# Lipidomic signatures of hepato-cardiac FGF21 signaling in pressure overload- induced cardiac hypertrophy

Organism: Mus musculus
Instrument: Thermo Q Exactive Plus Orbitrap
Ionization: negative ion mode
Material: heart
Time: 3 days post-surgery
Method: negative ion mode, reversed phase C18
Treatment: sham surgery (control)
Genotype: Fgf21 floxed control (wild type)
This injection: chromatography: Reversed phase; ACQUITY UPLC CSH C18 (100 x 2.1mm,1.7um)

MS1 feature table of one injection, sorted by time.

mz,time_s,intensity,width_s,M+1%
465.0180,328,1.1e5,22,-
543.0466,328,8.1e4,100,-
219.0044,328,6.6e4,15,-
236.9953,328,6.5e4,18,-
271.0012,328,6.4e4,25,-
545.0054,328,6.4e4,9,-
499.0407,328,6.4e4,6,-
449.0236,329,1.0e5,11,-
368.9996,329,1.0e5,30,-
238.9946,329,9.1e4,63,-
249.0155,329,8.4e4,48,-
501.0363,329,8.1e4,38,-
355.0203,330,1.9e5,22,-
806.5355,330,1.7e5,11,50
209.0036,330,1.1e5,65,-
214.9931,330,1.1e5,65,-
230.9880,330,9.2e4,6,-
531.0271,330,9.0e4,16,-
541.0506,330,7.2e4,20,-
489.0380,330,6.4e4,8,-
521.0059,330,6.3e4,10,-
487.0206,330,1.0e5,19,-
365.0247,330,9.5e4,48,-
164.9957,330,8.8e4,79,-
267.0064,330,8.6e4,56,-
287.0126,330,7.9e4,14,-
453.0184,330,7.7e4,97,-
264.9909,330,7.7e4,76,-
273.0170,331,1.4e5,64,-
565.0488,331,7.8e4,81,-
347.0140,331,7.0e4,9,-
244.9852,331,6.9e4,14,-
261.0158,331,6.6e4,11,-
220.8868,331,1.6e5,2,-
383.0155,331,1.0e5,55,-
315.0078,331,8.2e4,52,-
511.0400,331,8.2e4,63,-
483.0454,331,7.2e4,91,-
477.0375,331,7.2e4,16,-
585.0193,331,6.9e4,10,-
245.0040,332,8.6e4,5,-
303.0075,332,8.4e4,17,-
185.0021,332,7.4e4,63,-
909.5513,333,1.6e5,8,61
615.0461,333,1.0e5,10,-
305.0033,333,7.2e4,39,-
379.0206,333,6.6e4,10,-
344.9984,333,6.5e4,9,-
223.0194,334,8.1e4,58,-
320.9982,334,7.9e4,15,-
391.8408,334,7.2e4,4,-
719.4879,334,1.4e5,14,50
297.0169,334,6.4e4,17,-
341.8578,335,3.2e5,12,-
343.8533,335,1.1e5,13,-
198.8635,335,9.2e4,17,-
395.0152,335,7.7e4,17,-
245.0038,335,7.4e4,5,-
499.0211,335,6.3e4,64,-
246.9998,336,1.3e5,34,-
187.1060,336,9.9e4,52,-
332.8273,336,9.7e4,9,-
421.0121,336,7.8e4,51,-
301.9558,336,7.2e4,8,-
180.9724,336,6.9e4,12,-
252.9905,336,6.5e4,9,-
274.9960,336,6.5e4,78,-
491.0341,336,6.5e4,59,-
392.8387,336,6.4e4,6,-
816.5197,337,1.4e5,9,38
215.8453,337,1.4e5,9,-
314.8609,337,9.1e4,13,-
789.5283,337,8.4e4,6,-
397.0116,337,8.0e4,61,-
277.0108,337,7.5e4,51,-
202.8564,337,7.3e4,14,-
950.5224,337,6.2e4,6,89
765.5771,337,1.9e5,8,49
387.0269,337,1.3e5,20,-
864.5770,337,9.5e4,9,50
287.9039,337,9.1e4,10,-
984.4770,337,8.1e4,6,-
427.0213,337,7.9e4,45,-
259.9010,337,7.1e4,16,-
515.0516,337,6.7e4,12,-
222.8838,337,6.4e4,8,-
369.0361,338,9.8e4,22,-
230.9880,338,8.8e4,16,-
215.0130,338,7.8e4,49,-
201.8581,339,2.0e5,15,-
245.0040,339,7.8e4,12,-
199.8501,339,6.6e4,8,-
985.4754,339,1.3e5,6,58
469.0296,339,1.0e5,44,-
363.0094,339,8.0e4,60,-
539.0348,339,7.9e4,61,-
240.9904,339,7.8e4,22,-
629.0250,339,7.2e4,24,-
212.9101,340,2.6e5,14,-
926.5929,340,9.6e4,7,63
